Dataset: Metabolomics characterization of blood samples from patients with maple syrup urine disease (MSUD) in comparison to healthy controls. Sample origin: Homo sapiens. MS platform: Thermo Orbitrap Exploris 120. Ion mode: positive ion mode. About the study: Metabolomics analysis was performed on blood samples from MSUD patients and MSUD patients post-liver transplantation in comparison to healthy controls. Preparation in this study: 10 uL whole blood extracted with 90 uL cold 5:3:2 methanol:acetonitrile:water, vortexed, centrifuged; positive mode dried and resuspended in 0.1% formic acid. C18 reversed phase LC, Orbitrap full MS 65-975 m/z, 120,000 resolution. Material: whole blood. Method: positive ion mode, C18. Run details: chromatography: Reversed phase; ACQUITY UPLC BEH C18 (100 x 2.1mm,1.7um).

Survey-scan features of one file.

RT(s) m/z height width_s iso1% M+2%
334 159.017 3.8e6 62 - -
334 205.092 9.7e5 25 - -
334 247.955 8.0e5 5 - -
334 131.037 1.2e6 36 - -
334 294.049 1.2e6 16 - -
335 144.069 5.6e6 57 - -
335 84.096 2.7e6 6 - -
335 97.001 1.4e6 30 - -
335 170.023 1.2e6 5 - -
335 170.108 9.8e5 9 - -
335 224.990 9.7e5 16 - -
335 217.116 7.9e5 15 - -
335 141.051 6.4e6 61 - -
335 178.048 4.2e6 79 - -
335 81.070 3.3e6 47 - -
335 115.012 1.9e6 85 - -
335 596.252 1.8e6 2 - -
335 425.223 1.0e6 15 - -
335 101.977 9.2e5 8 - -
336 102.553 2.7e6 39 - -
336 117.040 2.6e6 105 - -
336 148.051 1.6e6 14 - -
336 423.826 1.0e6 2 - -
336 612.266 8.3e6 3 70 -
336 623.252 3.0e6 3 70 -
336 186.061 1.8e6 38 - -
336 186.043 1.5e6 45 - -
336 170.047 1.1e6 19 - -
336 634.737 1.0e6 3 - -
336 166.064 9.4e5 21 - -
336 220.981 9.1e5 14 - -
337 231.970 2.3e6 64 - -
337 415.836 1.1e6 3 109 -
337 125.038 9.4e6 28 - -
337 119.988 1.8e6 83 - -
337 251.001 1.6e6 66 - -
337 252.998 1.1e6 12 - -
338 191.094 3.4e6 101 - -
338 104.061 3.2e6 8 - -
338 119.055 2.9e6 85 - -
338 170.057 1.4e6 21 - -
338 223.154 8.6e5 7 - -
338 104.560 5.9e6 56 - -
338 243.020 1.5e6 39 - -
338 287.014 8.7e5 10 - -
338 221.096 8.7e5 21 - -
338 194.059 8.5e5 22 - -
338 112.566 8.1e5 22 - -
338 79.042 8.0e5 4 - -
339 88.112 1.5e7 2 - -
339 74.531 7.5e6 67 - -
339 95.546 3.3e6 25 - -
339 161.014 1.9e6 34 - -
339 92.542 1.5e6 12 - -
339 172.956 9.1e5 43 - -
339 145.001 7.9e5 6 - -
339 207.107 1.6e6 56 - -
339 162.079 1.1e6 23 - -
339 254.986 6.6e6 57 - -
339 168.050 2.9e6 81 - -
339 84.095 2.7e6 5 - -
339 243.000 2.2e6 19 - -
339 99.980 1.8e6 48 - -
339 150.112 1.4e6 41 - -
339 151.069 1.3e6 13 - -
339 170.106 1.0e6 6 - -
339 72.028 1.0e6 5 - -
339 140.526 9.2e5 5 - -
340 241.999 7.3e6 63 - -
340 398.204 1.6e6 19 - -
340 158.066 1.1e6 39 - -
340 257.985 9.4e5 25 - -
340 203.129 8.6e5 10 - -
340 265.015 1.1e7 38 27 -
340 285.047 4.9e6 27 - -
340 261.030 3.8e6 65 - -
340 170.063 3.4e6 10 - -
340 190.098 2.6e6 45 - -
340 277.016 1.6e6 27 - -
340 170.024 1.1e6 7 - -
340 160.551 9.2e5 10 - -
340 103.551 8.8e5 5 - -
341 303.077 5.8e6 39 - -
341 171.070 5.1e6 44 - -
341 286.043 4.6e6 34 - -
341 116.143 4.0e6 53 - -
341 293.048 3.8e6 61 - -
341 142.122 2.1e6 26 - -
341 92.043 1.0e6 7 - -
341 179.113 1.0e6 10 - -
341 130.522 9.3e5 7 - -
341 73.029 8.2e5 3 - -
341 169.046 6.8e6 55 - -
341 74.033 6.6e6 19 - -
341 255.987 1.8e6 31 - -
341 113.107 1.4e6 14 - -
341 130.074 1.4e6 4 - -
341 200.973 1.2e6 14 - -
341 213.960 9.6e5 24 - -
341 134.071 9.1e5 41 - -
341 179.054 8.1e5 35 - -
342 276.014 5.9e6 57 - -
342 157.058 4.7e6 43 - -
342 91.045 3.6e6 46 - -
342 275.018 3.2e6 50 - -
342 243.997 2.2e6 53 - -
342 99.029 1.5e6 39 - -
342 89.507 9.2e5 3 - -
342 79.042 8.0e5 3 - -
342 94.547 1.5e7 19 - -
342 141.006 1.4e7 71 - -
342 188.076 8.7e6 78 12 -
342 124.041 7.9e6 21 - -
342 129.040 6.7e6 106 15 -
342 112.006 5.8e6 98 - -
342 143.072 5.0e6 49 - -
342 223.989 3.5e6 27 - -
342 331.216 2.8e6 3 - -
342 89.545 1.3e6 10 - -
343 160.082 6.0e6 63 - -
343 256.983 4.3e6 36 - -
343 94.544 3.7e6 3 - -
343 180.045 2.0e6 44 - -
343 305.074 1.8e6 16 - -
343 245.136 1.7e6 4 - -
343 101.045 1.5e6 47 - -
343 83.048 1.3e6 4 - -
343 278.012 1.3e6 24 - -
343 104.049 1.1e6 2 - -
343 95.543 8.2e5 5 - -
343 112.068 7.8e5 5 - -
343 74.033 5.5e6 6 - -
343 104.061 3.7e6 22 - -
343 267.012 3.0e6 26 - -
343 295.045 2.8e6 26 - -
343 130.159 2.8e6 48 - -
343 187.081 1.9e6 74 - -
343 225.986 1.1e6 16 - -
343 112.566 8.4e5 4 - -
343 237.020 8.2e5 8 - -
344 139.527 3.0e6 13 - -
344 104.063 2.1e6 4 - -
345 167.993 1.5e6 15 - -
345 459.278 1.2e6 5 - -
345 671.406 1.2e6 8 - -
345 177.112 2.6e6 4 - -
345 591.357 2.0e6 6 - -
345 547.331 1.4e6 6 - -
345 309.190 1.4e6 6 - -
345 679.412 1.3e6 6 - -
345 397.242 1.2e6 3 - -
345 560.338 1.2e6 3 - -
345 142.571 8.3e5 3 - -
346 265.164 1.9e6 3 - -
346 133.086 1.8e6 6 - -
346 221.138 2.6e6 4 - -
346 122.058 1.1e6 4 - -
346 415.253 7.8e5 2 - -
347 243.151 1.5e6 5 - -
347 353.216 1.1e6 4 - -
347 573.347 1.0e6 4 - -
347 626.375 1.0e6 3 - -
347 345.237 3.1e6 3 - -
347 604.365 1.5e6 5 - -
347 592.356 1.5e6 3 - -
347 612.367 1.1e6 4 - -
347 485.295 9.1e5 4 - -
348 582.352 1.4e6 4 - -
348 188.097 7.8e5 3 - -
348 331.204 7.2e6 2 - -
348 162.034 3.8e6 16 - -
348 616.369 1.2e6 4 - -
348 600.361 1.0e6 5 - -
348 670.404 1.0e6 5 - -
348 172.956 9.7e5 4 - -
348 617.373 9.6e5 7 - -
348 113.060 9.3e5 5 - -
349 239.149 2.9e6 11 32 -
349 301.036 1.7e6 25 - -
349 635.382 1.5e6 6 - -
349 189.077 8.9e5 5 - -
350 88.112 1.4e7 4 - -
350 187.126 1.4e7 4 11 -
350 142.053 1.4e6 11 - -
350 139.028 1.0e6 15 - -
350 225.986 9.7e5 4 - -
350 130.040 9.2e5 5 - -
351 130.074 1.0e6 9 - -
351 131.037 8.7e5 3 - -
351 170.074 8.4e5 3 - -
351 179.113 7.9e5 8 - -
351 340.259 3.4e6 5 - -
351 304.078 1.7e6 8 - -
351 474.353 1.3e6 10 - -
351 152.032 1.2e6 11 - -
351 453.342 1.1e6 4 - -
352 205.058 1.0e6 6 - -
352 92.541 9.1e5 8 - -
352 170.107 8.9e5 9 - -
352 140.055 8.8e6 16 17 -
352 138.027 7.2e6 15 - -
352 213.090 2.4e6 14 - -
352 158.066 1.2e6 8 - -
352 177.091 8.7e5 5 - -
353 274.017 9.9e6 61 - -
353 161.102 3.6e6 14 - -
353 87.044 9.7e5 2 - -
353 263.988 5.8e6 44 - -
353 222.092 3.5e6 15 - -
353 244.957 3.3e6 14 - -
353 212.094 1.7e6 15 - -
353 494.279 1.4e6 9 - -
353 162.079 1.2e6 9 - -
353 293.004 1.1e6 6 - -
353 194.059 1.1e6 5 - -
354 143.003 6.4e6 66 - -
354 285.016 2.0e6 15 - -
354 283.019 2.0e6 13 - -
354 179.068 1.3e6 12 - -
354 248.952 1.2e6 12 - -
354 230.123 1.0e7 14 14 15
354 182.033 8.1e6 15 - -
354 74.033 6.3e6 6 - -
354 265.985 5.1e6 13 - -
354 415.308 4.1e6 20 - -
354 202.044 2.9e6 16 - -
354 104.063 2.5e6 6 - -
354 181.082 1.8e6 15 - -
354 245.958 1.2e6 12 - -
354 271.976 1.1e6 10 - -
354 282.005 1.1e6 12 - -
354 202.128 8.9e6 16 - -
354 168.025 4.8e6 16 - -
354 187.056 2.9e6 46 - -
354 83.540 1.3e6 6 - -
354 159.056 9.8e5 4 - -
354 113.076 9.6e5 8 - -
355 160.037 8.7e6 76 - -
355 164.067 6.6e6 15 - -
355 513.362 5.4e6 4 21 -
355 192.061 5.2e6 13 - -
355 246.955 3.1e6 13 - -
355 159.086 3.0e6 15 - -
355 334.294 2.9e6 2 - -
355 268.169 2.5e6 3 - -
355 269.201 2.4e6 3 - -
355 210.128 2.1e6 10 - -
355 83.048 1.1e6 6 - -
355 116.143 8.1e6 6 - -
355 203.061 7.2e6 18 - -
355 220.094 6.5e6 17 - -
355 551.318 4.3e6 5 27 -
355 185.095 3.1e6 14 - -
355 398.204 1.8e6 11 - -
355 184.118 1.8e6 19 - -
355 264.989 1.6e6 14 - -
355 140.025 1.6e6 10 - -
355 291.007 1.4e6 12 - -
355 266.987 1.3e6 21 - -
355 214.180 1.1e6 2 - -
355 303.055 8.1e5 5 - -
356 211.092 1.5e7 15 - -
356 184.030 4.4e6 19 - -
356 198.085 2.7e6 12 - -
356 200.113 2.5e6 16 - -
356 202.064 2.2e6 11 - -
356 228.082 2.0e6 13 - -
356 357.219 1.9e6 2 - -
356 447.291 1.7e6 3 - -
356 170.023 1.4e6 12 - -
356 249.154 1.4e6 12 - -
356 179.054 1.2e6 8 - -
356 74.033 4.8e6 7 - -
356 202.216 2.0e6 2 - -
356 355.596 1.8e6 6 40 -
356 204.126 1.7e6 8 - -
356 221.159 1.3e6 13 - -
356 181.107 1.3e6 12 - -
356 400.201 9.3e5 4 - -
356 219.144 9.0e5 3 - -
356 239.125 7.8e5 9 - -
357 103.051 4.8e6 17 - -
357 267.983 1.8e6 12 - -
357 161.038 1.1e6 14 - -
357 353.115 1.1e6 5 - -
357 217.115 1.1e6 12 - -
357 148.097 9.6e5 8 - -
357 221.096 9.6e5 3 - -
357 144.138 6.9e6 2 - -
357 232.136 4.2e6 3 - -
357 236.031 1.8e6 2 - -
357 425.223 1.6e6 8 - -
357 209.052 1.2e6 18 - -
357 171.043 1.2e6 11 - -
357 195.101 1.2e6 5 - -
357 198.061 1.0e6 3 - -
357 479.308 9.7e5 8 - -
358 355.095 4.1e6 5 17 -
358 382.153 3.0e6 2 - -
358 375.608 1.6e6 6 - -
358 89.060 1.3e6 23 - -
358 163.133 1.2e6 6 - -
358 89.071 1.2e6 5 - -
358 177.127 1.0e6 3 - -
358 350.253 9.9e5 8 - -
358 226.180 3.1e6 3 - -
358 244.190 1.8e6 3 - -
358 309.126 1.6e6 5 - -
359 687.214 1.1e7 5 39 14
359 593.385 7.8e6 4 33 -
359 199.180 6.4e6 3 - -
359 85.102 3.9e6 39 - -
359 151.072 1.4e6 4 - -
359 609.360 1.3e6 3 - -
359 245.078 1.2e7 2 14 -
359 291.070 8.2e6 3 - -
359 327.118 8.0e6 3 31 -
359 332.097 7.9e6 2 21 -
359 588.430 7.4e6 5 32 -
359 164.063 6.5e6 2 23 -
359 227.066 6.5e6 2 - -
359 365.180 6.1e6 2 - -
359 165.088 5.8e6 11 - -
359 286.092 4.8e6 2 - -
359 147.540 3.6e6 3 - -
359 304.102 3.2e6 2 - -
359 136.032 3.2e6 2 - -
359 261.052 2.3e6 2 - -
359 173.068 2.2e6 3 - -
359 320.170 2.0e6 2 - -
359 571.403 2.0e6 3 - -
359 171.149 1.9e6 9 - -
359 225.145 1.5e6 7 - -
359 323.133 1.4e6 2 - -
359 283.033 1.3e6 2 - -
359 214.167 1.3e6 7 - -
359 94.029 9.4e5 6 - -
360 209.080 1.4e7 3 11 -
360 467.154 7.6e6 2 - -
360 246.097 7.5e6 2 - -
360 191.070 6.7e6 3 - -
360 351.128 6.2e6 3 - -
360 121.028 4.1e6 2 - -
360 167.034 3.8e6 3 - -
360 267.060 2.8e6 2 - -
360 205.086 2.7e6 2 - -
360 305.123 2.7e6 2 - -
360 190.049 2.6e6 2 - -
360 417.277 1.8e6 5 - -
360 505.333 1.7e6 3 - -
360 260.112 1.7e6 2 - -
360 500.377 1.6e6 3 - -
360 344.050 1.5e6 2 - -
360 113.060 8.3e5 2 - -
360 228.195 8.2e6 3 14 -
361 211.180 3.9e6 2 - -
361 193.654 2.5e6 7 - -
361 172.133 1.1e6 4 - -
361 279.093 1.5e7 3 16 -
361 242.211 3.2e6 3 - -
361 255.620 2.7e6 2 - -
361 250.177 2.3e6 3 - -
361 406.352 2.3e6 3 - -
361 651.427 2.1e6 3 - -
361 646.472 2.0e6 4 - -
361 119.049 1.6e6 3 - -
361 233.164 1.6e6 2 - -
361 255.156 1.5e6 3 - -
362 398.164 7.3e6 2 63 -
362 118.065 7.3e6 4 - -
362 445.125 7.2e6 2 31 48
362 225.591 6.1e6 2 36 -
362 246.104 5.2e6 3 41 -
362 165.563 5.2e6 2 32 -
362 234.597 5.0e6 2 - -
362 281.101 4.4e6 3 - -
362 214.083 4.3e6 2 - -
362 93.070 4.2e6 3 - -
362 474.284 3.5e6 2 34 -
362 95.049 2.9e6 3 - -
362 472.144 2.9e6 2 - -
362 206.077 2.4e6 2 - -
362 255.110 2.1e6 3 - -
362 111.044 1.6e6 2 - -
362 129.055 1.5e6 7 - -
362 83.050 1.3e6 8 - -
362 163.133 8.8e5 3 - -
362 369.169 3.7e6 3 - -
362 466.221 2.6e6 3 - -
362 79.076 2.2e6 43 - -
362 103.054 1.5e6 2 - -
362 441.068 1.3e6 4 - -
362 163.111 1.2e6 6 - -
362 142.159 1.1e6 7 - -
362 129.102 8.6e5 6 - -
362 272.258 7.5e6 3 - -
362 215.157 2.8e6 4 - -
362 141.959 1.3e6 15 - -
362 303.056 1.1e6 4 - -
363 290.268 9.5e6 2 - -
